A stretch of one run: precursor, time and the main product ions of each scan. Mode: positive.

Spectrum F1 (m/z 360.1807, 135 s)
Mass = 161.0597 195.0803 211.0749 216.1015 223.0759 225.0905 228.1014 229.1098 237.0912 242.1174 243.1017 253.0852 254.1172 258.1127 268.1341 296.1276 300.1593 301.1627 302.1386 328.1542 329.1569 342.1700 360.1803
intensity = 14 7 8 21 6 9 9 8 10 7 8 7 10 12 6 22 40 7 9 100 13 11 96

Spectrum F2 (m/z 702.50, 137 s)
Mass = 701.4933 702.4964
intensity = 100 83

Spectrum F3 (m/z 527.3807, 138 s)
Mass = 96.0812 114.0916 209.1649 227.1752 228.1593 245.1861 322.2491 340.2591 341.2428 358.2700
intensity = 5 100 8 8 39 10 4 5 16 8

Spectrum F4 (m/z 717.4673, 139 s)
Mass = 112.9062 126.1467 315.7254 350.1579 351.2616 391.3323 411.9030 566.2619 717.4672
intensity = 2 1 1 1 1 1 2 2 100

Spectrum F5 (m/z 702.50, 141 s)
Mass = 64.2908 702.4964
intensity = 2 100

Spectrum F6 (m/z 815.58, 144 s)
Mass = 814.5765 815.5799
intensity = 93 100

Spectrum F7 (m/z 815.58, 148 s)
Mass = 64.0914 64.0951 168.0720 282.2453 815.5800
intensity = 8 3 1 1 100

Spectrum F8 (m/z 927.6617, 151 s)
Mass = 64.4570 927.6617
intensity = 1 100

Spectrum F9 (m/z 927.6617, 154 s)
Mass = 927.6613
intensity = 100

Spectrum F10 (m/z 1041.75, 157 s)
Mass = 1040.7456 1041.7480
intensity = 82 100

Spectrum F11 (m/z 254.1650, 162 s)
Mass = 60.0814 72.0815 161.1073 195.0914 196.0950 254.1649
intensity = 100 11 28 57 7 32

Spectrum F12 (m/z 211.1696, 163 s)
Mass = 69.0706 71.0498 79.0548 81.0704 93.0705 95.0860 99.0810 105.0702 107.0859 108.0893 119.0859 121.1016 123.1171 125.0963 133.1015 135.1170 175.1483 188.9253 193.1588
intensity = 4 49 5 11 8 17 12 40 100 5 12 8 8 14 15 27 24 10 8

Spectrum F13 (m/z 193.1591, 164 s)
Mass = 71.0498 79.0546 81.0703 93.0703 95.0860 105.0702 107.0859 108.0892 119.0858 133.1015 135.0440 135.1171 175.1483 193.1588
intensity = 19 7 7 7 9 27 100 5 11 14 8 24 26 23

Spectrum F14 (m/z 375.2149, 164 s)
Mass = 275.1252 276.1295 375.2142
intensity = 57 5 100

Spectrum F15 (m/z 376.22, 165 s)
Mass = 275.1251 276.1284 376.2173
intensity = 100 31 82

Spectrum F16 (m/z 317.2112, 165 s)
Mass = 67.0548 81.0702 95.0858 109.1014 110.1046 271.2057
intensity = 21 10 7 100 6 7

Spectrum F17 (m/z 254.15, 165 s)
Mass = 72.0813 81.0703 85.0652 98.0968 105.0701 119.0856 123.1169 131.0856 145.1010 146.1043 147.1167 148.1201 165.1273 166.1306 171.1167 172.1198 189.1273 190.1309 207.1378 208.1411 217.1220 235.1326
intensity = 69 14 6 5 7 7 18 7 30 8 36 9 100 24 16 5 32 10 11 4 6 8

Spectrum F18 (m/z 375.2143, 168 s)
Mass = 275.1250 276.1285 357.2022 375.2136
intensity = 74 7 3 100

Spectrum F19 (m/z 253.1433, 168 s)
Mass = 64.0479 64.0515 81.0702 85.0651 119.0855 131.0853 145.1010 147.1165 165.1272 166.1308 171.1162 189.1271 207.1375 217.1223 235.1326 253.1429
intensity = 4 11 7 4 8 7 30 33 100 10 14 38 11 5 13 16

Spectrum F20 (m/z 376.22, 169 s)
Mass = 114.0910 275.1251 276.1279 376.2169
intensity = 7 100 24 69

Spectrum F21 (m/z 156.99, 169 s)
Mass = 53.9397 74.9380 78.9974 92.9484 97.0079 106.9921 110.0714 115.9641 125.0025 126.9554 133.9500 133.9745
intensity = 5 17 10 6 29 66 5 55 100 7 4 12

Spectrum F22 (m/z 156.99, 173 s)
Mass = 53.9397 74.9380 78.9974 92.9484 97.0079 106.9921 110.0715 113.9638 115.9641 125.0025 126.9553 133.9497 133.9745
intensity = 6 16 10 6 29 63 5 4 56 100 8 4 13

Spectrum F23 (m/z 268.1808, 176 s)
Mass = 74.0969 175.1228 195.0915 196.0949 268.1806
intensity = 100 13 44 4 14

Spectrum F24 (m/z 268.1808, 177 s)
Mass = 74.0970 75.1002 175.1228 195.0916 196.0950 268.1807
intensity = 100 9 11 42 11 9

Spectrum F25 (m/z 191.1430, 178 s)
Mass = 61.0112 67.0548 71.0496 81.0703 85.0652 93.0702 95.0494 95.0857 97.0652 105.0702 105.9633 107.0857 109.0648 109.1013 119.0855 121.0650 121.1012 123.0805 131.0856 133.1010 135.0802 145.1010 147.1165 149.0956 149.1323 150.9510 173.1322 191.1427
intensity = 12 11 28 10 14 12 7 13 9 23 12 61 8 65 7 12 51 15 39 33 29 13 22 9 20 11 58 100

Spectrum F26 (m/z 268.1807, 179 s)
Mass = 74.0969 175.1230 195.0915 196.0945 268.1803
intensity = 100 14 44 5 16

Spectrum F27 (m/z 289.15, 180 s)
Mass = 94.0654 195.0915 196.0949 289.1524
intensity = 12 100 25 26

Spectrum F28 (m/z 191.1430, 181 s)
Mass = 61.0113 67.0547 69.0704 71.0497 81.0701 93.0703 95.0857 105.0701 105.9631 107.0856 109.0650 109.1013 121.0648 121.1011 123.0806 131.0856 133.1009 135.0804 135.1166 145.1013 147.1166 149.0957 149.1324 150.9510 163.0274 168.9613 173.1325 191.1429
intensity = 22 10 9 9 9 9 21 22 23 45 20 58 9 42 9 47 35 62 23 8 27 9 29 21 8 7 65 100

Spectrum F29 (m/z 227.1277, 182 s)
Mass = 69.0705 79.0546 81.0702 83.0860 93.0703 95.0858 107.0858 120.0549 135.1167 145.1011 163.1115 203.9374 209.1173
intensity = 20 16 26 21 23 87 55 14 100 77 90 23 12

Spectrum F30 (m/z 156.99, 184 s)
Mass = 53.9397 74.9380 78.9974 92.9484 97.0078 106.9921 110.0713 115.9641 125.0024 126.9552 133.9500 133.9744
intensity = 6 20 13 7 32 65 5 71 100 9 4 17

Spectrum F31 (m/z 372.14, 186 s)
Mass = 55.0053 64.9816 89.0598 114.0911 151.0399 160.2087 190.0859 249.0147 308.0910 309.0946 340.1172 341.1205
intensity = 5 23 7 5 6 5 30 5 100 9 98 11

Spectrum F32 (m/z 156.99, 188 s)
Mass = 53.9397 74.9380 78.9974 92.9484 97.0079 106.9921 110.0714 115.9641 125.0025 126.9554 133.9500 133.9744
intensity = 6 18 10 8 30 68 4 67 100 7 5 17

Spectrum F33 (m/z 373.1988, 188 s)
Mass = 64.0929 64.0964 160.0852 203.0689 229.0833 297.1447 299.1599 311.1624 313.1766 314.1795 339.1922 340.1954 341.1711 356.1935 373.1969
intensity = 5 40 4 9 61 6 4 5 64 5 100 15 30 13 54

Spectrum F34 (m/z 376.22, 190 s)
Mass = 375.2137 376.2172
intensity = 100 50

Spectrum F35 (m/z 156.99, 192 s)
Mass = 53.9398 74.9380 78.9975 92.9484 97.0079 106.9921 110.0714 115.9642 125.0025 126.9554 133.9501 133.9745
intensity = 8 19 11 7 31 69 5 61 100 8 4 15

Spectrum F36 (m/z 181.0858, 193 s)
Mass = 61.0112 84.9599 93.0702 107.0857 111.9684 116.9721 121.0648 121.1012 123.0805 135.0802 138.0674 151.0751 153.0908 154.0941 157.0107 163.1116 166.0623 174.9846 181.0859
intensity = 8 9 8 5 9 20 67 5 8 8 24 100 93 9 10 4 29 19 15

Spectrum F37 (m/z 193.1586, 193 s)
Mass = 55.0549 69.0341 81.0703 83.0496 83.0860 93.0700 95.0856 105.0701 107.0856 107.9599 109.0651 109.1012 116.9290 119.0854 121.1012 123.0805 123.1168 133.1011 135.0435 135.1165 137.0959 138.1039 149.0237 149.1325 151.1480 175.1112 175.1476 193.1582
intensity = 16 9 22 17 8 8 32 22 24 15 24 91 7 30 41 55 7 38 29 78 59 7 16 8 9 6 68 100

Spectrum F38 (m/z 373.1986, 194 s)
Mass = 93.0313 160.0856 161.0894 185.0569 203.0678 227.1404 229.0833 230.0887 230.1267 243.0990 257.1146 258.1223 271.1308 299.1604 311.1620 313.1416 313.1766 314.1808 323.1614 328.1636 339.1928 340.1965 341.1721 342.1743 356.1956 373.1984
intensity = 22 97 10 9 8 8 56 8 8 16 10 4 13 9 8 6 69 10 7 12 100 16 68 8 8 43

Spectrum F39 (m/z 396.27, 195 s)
Mass = 98.0967 99.1000 182.1538 183.1572 189.1272 311.1169 312.1196 313.1146
intensity = 100 25 11 9 10 25 33 9

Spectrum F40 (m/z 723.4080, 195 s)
Mass = 160.0856 229.0832 258.1225 313.1769 328.1628 339.1927 340.1959 341.1720 356.1961 373.1982 374.2021
intensity = 39 8 6 27 9 38 5 19 10 100 13

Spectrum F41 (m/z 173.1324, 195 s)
Mass = 81.0703 91.0546 105.0701 117.0700 119.0856 131.0855 131.9295 132.0885 144.0931 145.1010 149.9400 158.1088 173.1323
intensity = 7 5 23 12 10 100 4 7 5 29 7 7 52

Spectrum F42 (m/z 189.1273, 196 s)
Mass = 105.0700 109.0649 119.0856 120.0891 131.0852 143.0856 145.1011 147.1167 156.0933 171.1165 172.1202 189.1272
intensity = 8 6 100 7 11 14 27 21 22 58 5 73

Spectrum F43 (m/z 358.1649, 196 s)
Mass = 91.0546 119.0492 137.0596 149.0596 150.0630 151.0753
intensity = 5 13 14 100 6 7

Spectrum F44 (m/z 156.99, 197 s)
Mass = 53.9397 74.9380 78.9975 92.9484 97.0079 106.9921 110.0715 115.9641 125.0025 126.9553 133.9745
intensity = 6 21 10 7 28 61 5 69 100 7 15

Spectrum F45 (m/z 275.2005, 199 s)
Mass = 55.0548 67.0547 69.0704 79.0546 81.0703 83.0859 91.0545 93.0703 95.0858 105.0701 107.0857 109.1012 117.0699 119.0855 121.1010 131.0853 133.1011 135.0805 135.1164 145.1009 147.1166 149.0959 159.1164 161.1324 173.1323 226.8934 257.1891 275.1998
intensity = 16 25 16 23 43 16 38 27 30 77 34 18 11 79 21 27 88 13 12 27 72 18 26 11 18 14 14 100

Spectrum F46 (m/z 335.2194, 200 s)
Mass = 58.9372 67.0547 123.0518 163.8331 196.1335 277.1772 317.2068 335.2190
intensity = 3 4 3 3 3 26 19 100

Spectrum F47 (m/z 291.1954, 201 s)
Mass = 55.0549 57.0341 67.0548 69.0704 79.0547 81.0703 83.0496 91.0545 93.0702 95.0496 95.0858 105.0701 107.0493 107.0857 109.0650 109.1014 119.0856 121.0648 121.1012 131.0855 133.1010 135.0803 145.1011 147.0803 149.0958 161.0959 273.1845 291.1949
intensity = 21 24 36 23 30 47 40 28 39 20 35 43 62 44 21 26 46 33 30 32 39 100 40 32 28 38 50 81

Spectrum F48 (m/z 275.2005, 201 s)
Mass = 55.0549 67.0548 69.0704 79.0547 81.0704 83.0859 91.0546 93.0702 95.0859 105.0701 107.0858 109.0648 109.1014 117.0699 119.0856 121.1011 131.0857 133.1012 134.1044 135.1167 145.1012 147.1167 149.0961 159.1167 161.1326 163.1117 257.1897 275.2002
intensity = 21 26 22 23 42 14 40 36 29 75 41 12 20 14 69 25 28 100 16 12 29 58 19 21 15 13 14 72

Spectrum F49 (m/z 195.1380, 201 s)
Mass = 55.0548 55.9351 61.0113 67.0548 69.0703 79.0547 81.0338 81.0703 90.9480 91.0547 93.0702 95.0858 105.9173 107.0857 117.0699 118.9250 121.1012 131.0855 133.1011 135.1168 136.9351 149.1325 151.9589 159.1166 166.9950 177.1271 185.0060 195.1377
intensity = 18 30 27 56 21 28 24 100 45 39 69 55 24 30 19 51 19 21 47 73 41 33 19 30 20 23 23 32

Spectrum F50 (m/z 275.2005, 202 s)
Mass = 55.0549 67.0548 69.0704 79.0546 81.0703 83.0859 91.0546 93.0702 95.0858 105.0700 107.0857 109.1013 117.0697 119.0856 121.1011 131.0854 133.1011 135.0804 135.1168 145.1009 147.1167 149.0958 159.1165 161.1320 163.1115 173.1324 257.1894 275.2002
intensity = 16 26 20 20 37 16 39 32 29 70 34 16 12 68 20 28 100 10 13 24 56 15 21 15 15 12 14 81

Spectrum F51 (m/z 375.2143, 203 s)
Mass = 275.1252 276.1292 357.2046 375.2141
intensity = 25 2 2 100

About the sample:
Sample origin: Euphorbiaceae
Mass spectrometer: Q-Exactive Plus
Preparation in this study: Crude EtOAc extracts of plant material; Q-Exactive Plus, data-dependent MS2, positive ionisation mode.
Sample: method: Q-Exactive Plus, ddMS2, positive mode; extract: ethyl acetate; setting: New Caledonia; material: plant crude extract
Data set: New Caledonian Euphorbiaceae part1
Keywords: euphorbiaceae, new-caledonia
Repository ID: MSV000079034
